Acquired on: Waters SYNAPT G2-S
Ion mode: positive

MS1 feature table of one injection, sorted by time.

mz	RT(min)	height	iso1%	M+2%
210.1570	13.74	1.0e3	-	-
212.1644	13.74	5.5e2	-	-
281.1881	13.74	4.3e2	-	-
119.0875	13.74	3.6e2	-	-
176.9616	13.74	3.1e2	-	-
145.0498	13.79	1.4e3	-	-
163.0602	13.79	1.1e3	-	-
613.1798	13.79	8.4e2	-	-
247.0654	13.79	6.2e2	-	-
225.1452	13.79	4.6e2	-	-
269.2664	13.79	4.0e2	-	-
306.3069	13.79	3.6e2	-	-
191.1160	13.87	4.9e2	-	-
590.3013	13.87	4.1e2	-	-
247.0453	13.87	3.5e2	-	-
419.0439	13.93	1.2e3	-	-
446.1331	13.93	7.1e2	-	-
163.9884	13.93	6.3e2	-	-
285.0012	13.93	6.0e2	-	-
182.9877	13.93	5.9e2	-	-
322.2143	13.93	4.2e2	-	-
154.1225	13.93	4.1e2	-	-
176.1282	13.93	3.6e2	-	-
751.2345	13.99	8.6e2	-	-
251.0416	13.99	7.8e2	-	-
240.0013	13.99	6.3e2	-	-
371.0995	13.99	4.8e2	-	-
284.0477	13.99	4.2e2	-	-
172.9759	13.99	4.0e2	-	-
139.9511	13.99	3.9e2	-	-
369.3838	13.99	3.1e2	-	-
714.6350	14.07	5.5e2	-	-
222.9547	14.07	3.5e2	-	-
166.0871	14.07	3.1e2	-	-
594.3668	14.07	3.0e2	-	-
228.0895	14.13	1.1e3	-	-
307.0529	14.13	6.8e2	-	-
385.0585	14.13	6.2e2	-	-
477.2983	14.13	4.7e2	-	-
332.9501	14.13	4.5e2	-	-
140.9493	14.13	3.2e2	-	-
184.9933	14.21	1.2e3	-	-
384.0617	14.21	1.2e3	-	-
779.6961	14.21	9.8e2	-	-
258.9412	14.21	4.0e2	-	-
430.1603	14.21	3.8e2	-	-
141.9672	14.21	3.6e2	-	-
129.1025	14.21	3.5e2	-	-
343.2981	14.27	8.1e2	-	-
401.2366	14.27	7.8e2	-	-
172.1077	14.27	7.4e2	-	-
297.1463	14.27	5.2e2	-	-
363.3090	14.27	4.7e2	-	-
257.9540	14.27	4.3e2	-	-
219.0503	14.35	1.2e3	-	-
206.0357	14.35	1.2e3	-	-
357.2116	14.35	6.3e2	-	-
170.1179	14.35	6.3e2	-	-
495.0229	14.35	6.2e2	-	-
268.9778	14.35	5.2e2	-	-
105.0339	14.35	4.7e2	-	-
340.1935	14.35	4.4e2	-	-
163.0755	14.35	4.3e2	-	-
164.1276	14.35	3.4e2	-	-
227.2004	14.35	3.3e2	-	-
279.0112	14.41	1.5e3	-	-
154.9830	14.41	1.2e3	-	-
403.0703	14.41	9.7e2	-	-
371.3260	14.41	8.1e2	-	-
365.0494	14.41	6.3e2	-	-
133.0992	14.41	5.7e2	-	-
779.7889	14.41	4.8e2	-	-
322.2104	14.41	4.7e2	-	-
136.0624	14.41	3.8e2	-	-
157.9620	14.46	1.5e3	-	-
418.0458	14.46	1.2e3	-	-
160.9016	14.46	5.7e2	-	-
309.1761	14.46	5.1e2	-	-
157.0430	14.46	4.2e2	-	-
115.0874	14.46	4.0e2	-	-
158.9595	14.54	1.3e3	-	-
400.0356	14.54	7.3e2	-	-
181.9985	14.54	6.5e2	-	-
462.2874	14.54	5.4e2	-	-
122.0819	14.54	5.1e2	-	-
195.0141	14.60	9.0e2	-	-
356.9884	14.60	8.8e2	-	-
714.7186	14.60	8.0e2	-	-
376.0002	14.60	6.9e2	-	-
324.3249	14.60	4.8e2	-	-
204.1125	14.60	4.5e2	-	-
179.0001	14.60	4.2e2	-	-
134.1180	14.68	1.1e3	-	-
779.5096	14.68	1.1e3	-	-
779.6015	14.68	1.1e3	-	-
116.0709	14.68	1.1e3	-	-
779.4210	14.68	9.4e2	-	-
340.1961	14.68	8.3e2	-	-
401.0325	14.68	6.2e2	-	-
751.2208	14.68	6.1e2	-	-
506.3135	14.68	4.3e2	-	-
353.2040	14.68	4.1e2	-	-
139.0509	14.74	9.9e2	-	-
258.9154	14.74	7.0e2	-	-
283.1727	14.74	5.7e2	-	-
590.2998	14.74	5.4e2	-	-
171.9779	14.74	5.3e2	-	-
253.1434	14.74	5.1e2	-	-
171.0539	14.74	3.9e2	-	-
419.0422	14.82	9.4e2	-	-
358.3052	14.82	8.3e2	-	-
182.0808	14.82	6.2e2	-	-
321.9128	14.82	5.8e2	-	-
173.9886	14.88	1.5e3	-	-
220.9909	14.88	9.0e2	-	-
122.9569	14.88	8.2e2	-	-
210.1602	14.88	7.8e2	-	-
468.3874	14.88	6.4e2	-	-
512.4166	14.88	5.9e2	-	-
343.2944	14.94	1.1e3	-	-
613.1852	14.94	9.2e2	-	-
223.0449	14.94	9.0e2	-	-
252.1958	14.94	7.3e2	-	-
176.8756	14.94	4.1e2	-	-
723.5071	14.94	3.8e2	-	-
199.9726	14.94	3.5e2	-	-
152.0715	14.94	3.0e2	-	-
376.9966	15.02	6.6e2	-	-
779.6892	15.02	6.2e2	-	-
381.0248	15.02	3.9e2	-	-
231.0658	15.02	3.8e2	-	-
664.4555	15.08	9.0e2	-	-
399.2508	15.08	4.0e2	-	-
332.1824	15.08	3.8e2	-	-
537.0681	15.08	3.6e2	-	-
407.3360	15.16	6.1e2	-	-
206.1355	15.16	5.8e2	-	-
168.0478	15.16	5.4e2	-	-
328.2091	15.16	5.3e2	-	-
246.0290	15.16	3.3e2	-	-
402.0721	15.22	1.2e3	-	-
189.1349	15.22	9.5e2	-	-
316.9775	15.22	8.4e2	-	-
357.2071	15.22	8.0e2	-	-
252.1236	15.22	6.2e2	-	-
752.2340	15.22	5.5e2	-	-
367.0625	15.22	4.9e2	-	-
254.1398	15.22	3.4e2	-	-
144.9826	15.30	1.0e3	-	-
251.0457	15.30	8.4e2	-	-
146.9811	15.30	8.0e2	-	-
332.9523	15.30	4.9e2	-	-
361.0231	15.35	5.4e2	-	-
506.2779	15.35	4.4e2	-	-
792.6625	15.35	4.3e2	78	-
181.1337	15.35	3.7e2	-	-
180.1028	15.35	3.3e2	-	-
187.1269	15.35	3.2e2	-	-
764.2201	15.41	8.4e2	-	-
348.3243	15.41	7.3e2	-	-
170.1308	15.41	4.9e2	-	-
651.1401	15.41	4.5e2	-	-
175.1325	15.49	5.2e2	-	-
196.8836	15.49	5.1e2	-	-
280.1901	15.49	5.0e2	-	-
247.0640	15.49	4.1e2	-	-
179.1182	15.49	3.9e2	-	-
149.0959	15.49	3.5e2	-	-
286.3108	15.49	3.2e2	-	-
787.6100	15.55	1.1e3	-	-
233.9148	15.55	8.7e2	-	-
773.6030	15.55	7.7e2	-	-
475.0001	15.55	7.5e2	-	-
819.7185	15.55	6.6e2	-	-
799.6191	15.55	5.7e2	-	-
153.8600	15.55	5.3e2	-	-
239.1472	15.55	4.6e2	-	-
827.6445	15.63	1.5e3	-	-
813.6307	15.63	1.5e3	68	-
839.6461	15.63	1.4e3	46	-
761.6022	15.63	1.2e3	-	-
818.7207	15.63	7.1e2	-	-
236.1642	15.63	6.6e2	-	-
151.8622	15.63	6.0e2	-	-
797.6524	15.63	5.6e2	-	-
351.0990	15.63	5.5e2	-	-
122.9810	15.63	5.5e2	-	-
402.9801	15.63	5.3e2	-	-
225.1962	15.63	5.1e2	-	-
176.1075	15.63	4.6e2	-	-
690.1937	15.63	4.2e2	-	-
780.7016	15.69	1.4e3	-	-
328.9633	15.69	1.2e3	-	-
787.6208	15.69	1.2e3	-	-
811.6734	15.69	9.5e2	-	-
754.6890	15.69	9.3e2	-	-
418.0343	15.69	9.0e2	-	-
766.6883	15.69	8.2e2	-	-
210.9910	15.69	7.5e2	-	-
833.7347	15.69	6.0e2	-	-
327.9651	15.77	1.5e3	-	-
799.6735	15.77	1.5e3	-	-
783.7161	15.77	1.4e3	27	-
813.6877	15.77	1.3e3	56	-
792.7041	15.77	1.2e3	-	-
286.9884	15.77	8.0e2	-	-
401.9843	15.77	6.3e2	-	-
191.0556	15.77	6.0e2	-	-
524.4736	15.77	5.9e2	-	-
785.6594	15.77	5.8e2	-	-
839.7217	15.77	4.6e2	-	-
400.9837	15.83	1.4e3	-	-
223.0636	15.83	1.2e3	-	-
787.6764	15.83	1.2e3	-	-
663.4587	15.83	1.2e3	-	-
549.4871	15.83	1.1e3	-	-
773.6593	15.83	1.1e3	58	-
298.0470	15.83	1.1e3	-	-
269.9781	15.83	9.8e2	-	-
813.6973	15.83	9.5e2	76	-
252.9392	15.83	8.6e2	-	-
250.9412	15.83	8.5e2	-	-
120.9827	15.83	8.1e2	-	-
509.4508	15.83	7.2e2	-	-
235.9129	15.83	7.1e2	-	-
280.0948	15.83	5.9e2	-	-
776.6203	15.83	5.8e2	-	-
195.1132	15.83	5.4e2	-	-
179.0357	15.83	4.1e2	-	-
291.9931	15.89	1.5e3	-	-
209.0118	15.89	1.5e3	-	-
841.7221	15.89	1.4e3	67	-
537.4856	15.89	1.3e3	40	-
211.9130	15.89	1.2e3	-	-
267.9980	15.89	1.1e3	-	-
208.0330	15.89	9.2e2	-	-
413.2654	15.89	8.5e2	-	-
839.7043	15.89	7.8e2	-	-
832.7344	15.89	6.5e2	-	-
445.1183	15.89	5.3e2	-	-
359.0645	15.89	3.3e2	-	-
523.4690	15.97	1.3e3	-	-
371.1000	15.97	1.2e3	-	-
603.5322	15.97	9.4e2	49	-
191.0009	15.97	7.9e2	-	-
668.6228	15.97	6.9e2	-	-
575.5004	15.97	6.9e2	-	-
325.2104	15.97	6.1e2	-	-
251.1751	15.97	4.1e2	-	-
565.5197	16.03	8.8e2	-	-
431.0854	16.03	8.6e2	-	-
265.0197	16.03	8.5e2	-	-
601.5192	16.03	8.4e2	-	-
125.0603	16.03	4.8e2	-	-
829.7268	16.11	1.4e3	-	-
209.9151	16.11	1.1e3	-	-
358.0678	16.11	1.1e3	-	-
843.7404	16.11	1.0e3	73	-
308.0253	16.11	7.1e2	-	-
268.9960	16.11	6.7e2	-	-
301.0064	16.11	6.1e2	-	-
270.9748	16.11	5.5e2	-	-
335.1232	16.11	4.8e2	-	-
825.7815	16.17	1.5e3	-	-
430.0878	16.17	1.3e3	-	-
152.1075	16.17	1.1e3	-	-
192.9806	16.17	8.6e2	-	-
579.5323	16.17	7.7e2	-	-
301.0038	16.17	7.5e2	-	-
445.0825	16.17	4.4e2	-	-
751.2203	16.25	1.4e3	-	-
761.5913	16.25	1.2e3	-	-
696.6500	16.25	8.0e2	65	-
849.7777	16.25	7.9e2	-	-
788.6054	16.25	7.3e2	-	-
290.0147	16.25	6.4e2	-	-
281.0135	16.25	5.2e2	-	-
599.4986	16.25	4.9e2	-	-
737.6341	16.25	4.7e2	-	-
813.6370	16.25	4.6e2	-	-
358.0126	16.31	9.5e2	-	-
372.0614	16.31	9.2e2	-	-
668.6133	16.31	9.1e2	-	-
248.0588	16.31	7.4e2	-	-
223.0273	16.31	7.0e2	-	-
764.5312	16.31	5.6e2	-	-
223.0816	16.31	3.5e2	-	-
343.0150	16.37	1.4e3	-	-
522.5945	16.37	1.0e3	-	-
307.2013	16.37	8.8e2	-	-
344.9917	16.37	7.7e2	-	-
614.1919	16.37	6.8e2	-	-
324.3253	16.37	6.1e2	-	-
827.6578	16.37	5.9e2	-	-
286.3079	16.37	5.9e2	-	-
179.1179	16.37	5.8e2	-	-
644.4927	16.37	5.8e2	-	-
723.5055	16.37	5.5e2	-	-
325.9862	16.37	5.4e2	-	-
209.0300	16.37	5.1e2	-	-
325.2134	16.37	4.6e2	-	-
792.6579	16.37	3.8e2	-	-
373.0976	16.37	3.4e2	-	-
227.1832	16.45	1.5e3	-	-
519.1364	16.45	1.2e3	-	-
752.6401	16.45	4.4e2	-	-
849.7628	16.51	1.1e3	-	-
723.5179	16.51	8.2e2	-	-
252.1958	16.51	7.1e2	-	-
311.2044	16.51	6.2e2	-	-
269.9657	16.51	5.0e2	-	-
441.2963	16.51	4.0e2	-	-
830.6766	16.51	3.8e2	-	-
815.6380	16.59	7.6e2	-	-
238.1796	16.59	7.3e2	-	-
764.5382	16.59	6.6e2	-	-
523.5976	16.59	6.0e2	-	-
416.9780	16.59	4.2e2	-	-
297.2167	16.64	1.3e3	-	-
195.1131	16.64	7.0e2	-	-
175.1326	16.64	6.8e2	-	-
821.7379	16.64	6.7e2	-	-
223.2171	16.64	6.1e2	-	-
373.0625	16.64	4.9e2	-	-
669.6194	16.64	4.1e2	-	-
804.2444	16.64	4.1e2	-	-
119.0865	16.64	3.5e2	-	-
102.0919	16.73	1.5e3	-	-
290.1738	16.73	7.1e2	-	-
803.2559	16.73	6.5e2	-	-
797.6569	16.73	5.6e2	-	-
198.9912	16.73	5.4e2	-	-
164.1074	16.73	5.2e2	-	-
239.1766	16.73	5.2e2	-	-
651.1432	16.73	5.2e2	-	-
432.2801	16.73	4.7e2	-	-
149.0962	16.73	3.7e2	-	-
796.7270	16.78	1.1e3	-	-
489.0535	16.78	8.9e2	-	-
505.1042	16.78	8.7e2	-	-
309.1878	16.78	7.8e2	-	-
254.9759	16.78	4.9e2	-	-
331.2094	16.78	4.0e2	-	-
351.0977	16.78	4.0e2	-	-
138.0918	16.84	1.2e3	-	-
237.0792	16.84	9.5e2	-	-
348.3282	16.84	8.2e2	-	-
280.1906	16.84	8.2e2	-	-
475.0022	16.84	8.1e2	-	-
810.7338	16.84	6.5e2	-	-
284.0479	16.84	4.9e2	-	-
781.7082	16.84	4.9e2	-	-
700.5627	16.84	4.7e2	-	-
299.1606	16.84	4.6e2	-	-
155.1180	16.84	3.9e2	-	-
504.1062	16.92	1.1e3	-	-
103.0760	16.92	7.6e2	-	-
690.1997	16.92	7.4e2	-	-
212.1641	16.92	7.2e2	-	-
752.2386	16.92	7.1e2	-	-
170.1180	16.92	6.7e2	-	-
344.9923	16.92	6.6e2	-	-
281.1858	16.92	6.3e2	-	-
220.1692	16.92	6.0e2	-	-
476.3054	16.92	5.3e2	-	-
672.5210	16.92	4.8e2	-	-
167.1180	16.92	4.1e2	-	-
298.2208	16.92	4.0e2	-	-
512.4136	16.98	9.1e2	-	-
751.5207	16.98	7.8e2	-	-
282.9927	16.98	7.4e2	-	-
235.1808	16.98	5.7e2	-	-
427.3877	16.98	4.9e2	-	-
284.0254	17.06	1.2e3	-	-
237.1599	17.06	8.2e2	-	-
359.0090	17.06	7.4e2	-	-
118.0658	17.06	6.1e2	-	-
833.7293	17.06	4.5e2	-	-
607.3874	17.06	4.4e2	-	-
357.2142	17.06	4.3e2	-	-
196.1689	17.06	4.1e2	-	-
608.3778	17.06	3.7e2	-	-
309.2173	17.12	1.3e3	-	-
615.1781	17.12	9.4e2	-	-
838.2191	17.12	9.2e2	-	-
401.2372	17.12	5.5e2	-	-
520.1380	17.12	5.4e2	-	-
154.1228	17.12	4.2e2	-	-
215.1265	17.12	4.1e2	-	-
195.1572	17.20	1.5e3	-	-
710.2050	17.20	1.3e3	-	-
764.2097	17.20	1.3e3	41	-
170.1367	17.20	1.1e3	-	-
181.1337	17.20	9.0e2	-	-
768.7029	17.20	7.9e2	-	-
324.3250	17.20	7.2e2	-	-
614.4784	17.20	5.7e2	-	-
540.4447	17.20	5.7e2	-	-
208.1327	17.20	5.6e2	-	-
299.0224	17.20	4.8e2	-	-
